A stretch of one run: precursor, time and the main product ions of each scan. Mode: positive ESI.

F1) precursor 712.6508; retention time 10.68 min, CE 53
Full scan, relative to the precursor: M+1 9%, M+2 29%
strong (>30%): 122.925 460.772
medium (5-30%): 124.923 544.732 458.770 290.849 91.948 91.954 512.929 292.847
weak (<5%): 65.960 93.932 77.937 94.982

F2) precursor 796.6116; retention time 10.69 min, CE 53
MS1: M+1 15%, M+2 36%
strong (>30%): 122.925 544.731
medium (5-30%): 124.923 542.731 460.770 458.771 91.950
weak (<5%): 302.059 628.700 206.887 696.934 548.139 290.848 88.015 208.156 67.965 199.981 56.014

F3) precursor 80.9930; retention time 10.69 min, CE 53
strong (>30%): 54.034
medium (5-30%): 53.998 69.342
weak (<5%): 75.268

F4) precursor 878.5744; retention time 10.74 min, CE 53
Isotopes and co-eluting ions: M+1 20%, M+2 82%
strong (>30%): 122.925 542.729
medium (5-30%): 458.771 206.888 277.318 700.223 551.754 702.423 173.856 65.987 70.999

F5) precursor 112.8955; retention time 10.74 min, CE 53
strong (>30%): 112.896 91.949 72.081 99.043
medium (5-30%): 74.917

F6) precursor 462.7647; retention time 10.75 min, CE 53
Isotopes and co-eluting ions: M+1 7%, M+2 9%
strong (>30%): 124.923 145.802 225.905 296.156 91.825

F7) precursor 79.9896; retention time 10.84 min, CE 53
strong (>30%): 59.227 52.596 72.930 60.880 55.581

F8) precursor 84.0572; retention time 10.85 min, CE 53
strong (>30%): 56.050 73.305 74.460
medium (5-30%): 54.145 63.513 52.166 54.206

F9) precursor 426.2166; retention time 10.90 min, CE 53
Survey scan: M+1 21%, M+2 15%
strong (>30%): 162.114 91.953 70.065 287.981 334.133 122.072
medium (5-30%): 169.196 85.029 183.793

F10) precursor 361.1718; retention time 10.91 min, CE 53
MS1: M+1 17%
strong (>30%): 200.069 259.198 100.937 91.951 97.954 53.998

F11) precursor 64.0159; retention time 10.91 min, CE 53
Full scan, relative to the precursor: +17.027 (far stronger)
strong (>30%): 52.300 59.245 55.722 54.790 58.935 57.434 64.019 58.866 55.047 62.155 57.353 53.869 60.507 57.412 60.467 57.559 52.032 51.866

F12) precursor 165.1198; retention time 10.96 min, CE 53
strong (>30%): 165.121
medium (5-30%): 106.047 105.044 61.085 60.081 125.015 58.066 103.095 146.011 59.069 108.853 139.183 70.011

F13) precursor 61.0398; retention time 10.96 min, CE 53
strong (>30%): 61.040
weak (<5%): 58.531 55.961

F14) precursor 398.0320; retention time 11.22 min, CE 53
strong (>30%): 383.385 188.677 162.410 124.148 66.418 69.082 66.645

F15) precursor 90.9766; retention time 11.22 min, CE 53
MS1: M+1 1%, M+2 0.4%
strong (>30%): 62.982 65.602 69.579 58.191
medium (5-30%): 54.998 62.841 51.300

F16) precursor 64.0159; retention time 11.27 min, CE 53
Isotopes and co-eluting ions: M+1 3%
strong (>30%): 54.362 57.097 53.545 53.324

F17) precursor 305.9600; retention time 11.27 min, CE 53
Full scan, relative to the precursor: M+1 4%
strong (>30%): 169.986
medium (5-30%): 237.974 121.382 145.289 123.012 82.836
weak (<5%): 60.865 271.680 53.363 50.354

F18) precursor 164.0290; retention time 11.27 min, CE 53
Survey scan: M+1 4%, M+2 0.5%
strong (>30%): 62.982 120.004
medium (5-30%): 164.030
weak (<5%): 91.950

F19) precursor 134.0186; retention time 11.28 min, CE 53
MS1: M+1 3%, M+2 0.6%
strong (>30%): 134.019
medium (5-30%): 91.952 70.303
weak (<5%): 110.289 75.173

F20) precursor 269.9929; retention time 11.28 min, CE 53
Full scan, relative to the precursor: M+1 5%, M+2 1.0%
strong (>30%): 134.019
weak (<5%): 202.006 90.977

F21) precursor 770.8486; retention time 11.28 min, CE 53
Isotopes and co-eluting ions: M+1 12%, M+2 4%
strong (>30%): 90.977
medium (5-30%): 158.965 498.903 634.878 566.890 430.914 226.952
weak (<5%): 702.864 362.926 62.982

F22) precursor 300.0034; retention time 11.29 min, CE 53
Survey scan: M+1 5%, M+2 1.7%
strong (>30%): 62.982 164.030 120.004
weak (<5%): 232.018 300.004

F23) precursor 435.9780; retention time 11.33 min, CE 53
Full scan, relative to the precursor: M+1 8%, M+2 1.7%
strong (>30%): 62.982 164.030 120.004 300.005
weak (<5%): 91.950 299.971 101.097 56.966 61.909 82.869

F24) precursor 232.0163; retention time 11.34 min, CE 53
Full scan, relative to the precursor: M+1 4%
strong (>30%): 164.030 62.982 120.004
medium (5-30%): 91.949 63.956

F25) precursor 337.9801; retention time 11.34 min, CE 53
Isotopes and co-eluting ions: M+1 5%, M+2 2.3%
strong (>30%): 134.019
medium (5-30%): 91.950 269.996 90.115

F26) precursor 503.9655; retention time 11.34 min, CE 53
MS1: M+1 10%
strong (>30%): 62.982 164.030 120.004 300.005
medium (5-30%): 367.992 435.980
weak (<5%): 503.969 90.977 91.953 91.948

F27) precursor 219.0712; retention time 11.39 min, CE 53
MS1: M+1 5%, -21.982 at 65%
strong (>30%): 219.072
medium (5-30%): 62.982
weak (<5%): 91.949 131.086 118.120 84.081

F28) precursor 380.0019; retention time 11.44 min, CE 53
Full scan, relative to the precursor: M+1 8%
strong (>30%): 176.041 134.020 312.017
medium (5-30%): 91.950 244.029 86.993 62.982 158.031 150.960

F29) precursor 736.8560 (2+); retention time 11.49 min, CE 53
strong (>30%): 158.965 226.952
medium (5-30%): 430.915 702.868 770.852 838.841 974.812 906.824 566.891 634.880 362.927 1110.783 498.903 1042.791
weak (<5%): 1178.763 1246.741 226.929 875.292

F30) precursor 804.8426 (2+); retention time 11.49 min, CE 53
strong (>30%): 226.952 158.965
medium (5-30%): 430.915 1110.789 702.866 906.832 974.817 770.856 838.839 1042.806 1178.782 566.892 634.876 1246.771 362.927 498.906
weak (<5%): 1382.754 226.975

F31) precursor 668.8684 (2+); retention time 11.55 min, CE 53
strong (>30%): 158.965 226.952 430.916 838.842
medium (5-30%): 702.868 566.892 770.849 634.876 362.926 906.813 498.904 974.831 226.972 129.796 205.071
weak (<5%): 128.166

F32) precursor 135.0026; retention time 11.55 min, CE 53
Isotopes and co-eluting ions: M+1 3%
strong (>30%): 91.949 122.646 88.287 50.662 65.604

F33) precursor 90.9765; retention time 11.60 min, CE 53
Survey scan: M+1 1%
strong (>30%): 62.982 66.044 53.086 52.511

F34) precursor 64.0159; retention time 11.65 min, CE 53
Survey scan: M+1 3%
strong (>30%): 58.577

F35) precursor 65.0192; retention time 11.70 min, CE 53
strong (>30%): 61.814 59.456 50.356

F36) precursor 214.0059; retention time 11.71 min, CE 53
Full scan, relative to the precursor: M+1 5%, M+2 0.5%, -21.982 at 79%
strong (>30%): 173.030 214.007
medium (5-30%): 62.982
weak (<5%): 173.052 62.985

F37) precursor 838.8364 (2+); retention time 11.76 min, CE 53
strong (>30%): 702.866 158.965 226.952 566.891 770.854
medium (5-30%): 838.841 634.877 430.915 498.905
weak (<5%): 1178.784 362.928 1110.796 906.832 974.815 1042.800 281.994 1246.756 1314.748

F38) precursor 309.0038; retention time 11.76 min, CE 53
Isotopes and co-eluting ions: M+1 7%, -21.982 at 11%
strong (>30%): 173.030
medium (5-30%): 90.977
weak (<5%): 158.964 226.953 62.982 152.940 245.073 209.113 57.070

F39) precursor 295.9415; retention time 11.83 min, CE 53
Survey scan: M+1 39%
strong (>30%): 214.007 91.949 131.005 90.978 262.309

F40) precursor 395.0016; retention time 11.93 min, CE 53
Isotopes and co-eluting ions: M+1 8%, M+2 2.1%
strong (>30%): 191.041 327.016
medium (5-30%): 173.030 62.982
weak (<5%): 259.030 364.425 56.901

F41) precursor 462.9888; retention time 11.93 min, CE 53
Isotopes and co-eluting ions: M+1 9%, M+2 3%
strong (>30%): 191.041 327.016
medium (5-30%): 173.030 62.982
weak (<5%): 231.034 453.734 144.127 140.909 316.828 277.894 84.875 305.358

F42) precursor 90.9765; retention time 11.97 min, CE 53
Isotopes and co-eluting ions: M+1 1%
strong (>30%): 62.982 73.084 51.364 55.724 55.136

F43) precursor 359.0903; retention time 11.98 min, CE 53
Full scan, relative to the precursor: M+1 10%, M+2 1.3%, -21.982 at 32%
strong (>30%): 191.041 359.092
medium (5-30%): 173.030 62.982

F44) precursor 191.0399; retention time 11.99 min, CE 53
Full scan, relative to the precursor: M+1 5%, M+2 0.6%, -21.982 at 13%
strong (>30%): 151.048 174.034
medium (5-30%): 62.982 71.069 91.954 91.949 115.875

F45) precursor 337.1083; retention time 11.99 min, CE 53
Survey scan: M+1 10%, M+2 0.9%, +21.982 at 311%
strong (>30%): 191.041
medium (5-30%): 173.031 91.952 62.982
weak (<5%): 130.852 65.966

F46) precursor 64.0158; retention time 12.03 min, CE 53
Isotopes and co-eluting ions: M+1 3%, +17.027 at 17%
strong (>30%): 58.029

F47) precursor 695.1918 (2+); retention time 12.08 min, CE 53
strong (>30%): 191.041 695.197
medium (5-30%): 770.888 1210.637 1343.704 303.379 477.167 171.979 186.514 213.999

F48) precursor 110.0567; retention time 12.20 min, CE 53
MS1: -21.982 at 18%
strong (>30%): 63.049
medium (5-30%): 92.047
weak (<5%): 110.059 82.066

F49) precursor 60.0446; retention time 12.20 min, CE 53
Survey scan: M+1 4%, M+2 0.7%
strong (>30%): 60.045 60.056
medium (5-30%): 60.081

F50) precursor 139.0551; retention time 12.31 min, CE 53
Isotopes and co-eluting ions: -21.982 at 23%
strong (>30%): 77.028 92.047
medium (5-30%): 92.111 77.265 58.416 109.461 71.176 53.288

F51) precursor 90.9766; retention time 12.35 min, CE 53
strong (>30%): 73.084 52.944 69.072

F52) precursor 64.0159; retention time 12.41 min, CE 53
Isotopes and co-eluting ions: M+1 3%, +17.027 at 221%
strong (>30%): 55.231 58.465 50.646 60.437 58.295 59.836 58.864 61.542 57.478 54.746 57.129 51.581 58.191 56.489

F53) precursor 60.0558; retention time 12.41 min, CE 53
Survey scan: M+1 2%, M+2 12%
strong (>30%): 60.056
medium (5-30%): 60.081

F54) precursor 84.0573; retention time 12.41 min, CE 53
strong (>30%): 56.050
medium (5-30%): 67.352 74.456 54.229

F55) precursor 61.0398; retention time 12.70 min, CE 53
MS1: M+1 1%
strong (>30%): 61.040
weak (<5%): 57.392 56.446

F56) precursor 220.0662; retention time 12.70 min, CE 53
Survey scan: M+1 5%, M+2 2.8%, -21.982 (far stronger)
strong (>30%): 220.067 177.062 128.063 91.951 125.016 97.903
medium (5-30%): 56.920

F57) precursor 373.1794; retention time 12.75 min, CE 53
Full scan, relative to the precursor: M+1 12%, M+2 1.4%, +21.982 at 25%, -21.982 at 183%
strong (>30%): 198.086
medium (5-30%): 122.510 121.826 68.594 91.950 81.532 53.293

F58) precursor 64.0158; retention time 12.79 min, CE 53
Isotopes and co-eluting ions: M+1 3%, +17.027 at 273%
strong (>30%): 64.019 60.802 53.435

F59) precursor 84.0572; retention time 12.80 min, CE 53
strong (>30%): 56.050
medium (5-30%): 74.097

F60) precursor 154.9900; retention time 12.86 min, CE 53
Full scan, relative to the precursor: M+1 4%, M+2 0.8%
strong (>30%): 136.444 112.302 63.743 58.858

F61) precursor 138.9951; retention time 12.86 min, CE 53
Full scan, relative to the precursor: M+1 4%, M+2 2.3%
strong (>30%): 92.111 74.446 95.451 89.806

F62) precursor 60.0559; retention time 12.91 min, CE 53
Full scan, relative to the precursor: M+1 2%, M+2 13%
strong (>30%): 60.056
medium (5-30%): 60.081

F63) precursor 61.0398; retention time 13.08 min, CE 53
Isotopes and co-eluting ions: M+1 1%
strong (>30%): 61.040
weak (<5%): 61.085 60.254

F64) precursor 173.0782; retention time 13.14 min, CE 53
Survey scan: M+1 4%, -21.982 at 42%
strong (>30%): 86.097
medium (5-30%): 173.080 126.385 102.669 59.615 61.655 63.722 51.476

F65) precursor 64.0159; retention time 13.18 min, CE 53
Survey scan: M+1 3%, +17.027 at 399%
strong (>30%): 64.019 59.379 55.302 57.057

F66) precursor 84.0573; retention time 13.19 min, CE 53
strong (>30%): 56.050
medium (5-30%): 69.058 62.983

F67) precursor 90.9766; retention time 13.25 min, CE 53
strong (>30%): 59.228 51.347 71.396 82.052

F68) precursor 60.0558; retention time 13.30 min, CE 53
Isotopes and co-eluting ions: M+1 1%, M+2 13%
strong (>30%): 60.056
medium (5-30%): 60.081

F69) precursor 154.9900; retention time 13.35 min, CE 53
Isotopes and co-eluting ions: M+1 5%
strong (>30%): 60.342 82.897 78.185 98.440 138.603 72.676 62.668

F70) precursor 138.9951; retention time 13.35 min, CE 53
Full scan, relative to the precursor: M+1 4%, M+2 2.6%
strong (>30%): 92.111 91.952 101.362 86.129 106.526 71.039 55.249 62.240

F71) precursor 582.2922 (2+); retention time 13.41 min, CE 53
strong (>30%): 84.081 86.097
medium (5-30%): 582.297 129.103 91.951 88.039 84.045 1111.944 103.630 129.066 228.182 162.945

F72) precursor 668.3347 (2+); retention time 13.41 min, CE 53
strong (>30%): 668.335 129.103 100.076
medium (5-30%): 1133.528 273.585 113.943 103.184

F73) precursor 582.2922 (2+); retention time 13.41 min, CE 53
strong (>30%): 84.081 86.097
medium (5-30%): 129.103 582.292 88.040 84.045 529.266 996.929 109.217 758.836 661.206 280.471 943.452 291.725 149.994 164.747

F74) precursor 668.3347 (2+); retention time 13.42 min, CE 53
strong (>30%): 668.334 129.103
medium (5-30%): 240.620 222.758 137.677 266.947 154.583 286.479 237.943 262.534

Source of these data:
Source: Rattus norvegicus
MS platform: Thermo Q Exactive Orbitrap
Study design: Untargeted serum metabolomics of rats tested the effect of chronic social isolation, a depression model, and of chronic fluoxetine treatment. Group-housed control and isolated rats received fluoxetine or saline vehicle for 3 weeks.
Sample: time: 3 weeks treatment; dose: 15 mg/kg/day; treatment: fluoxetine; material: serum; health: control (group housed)
Data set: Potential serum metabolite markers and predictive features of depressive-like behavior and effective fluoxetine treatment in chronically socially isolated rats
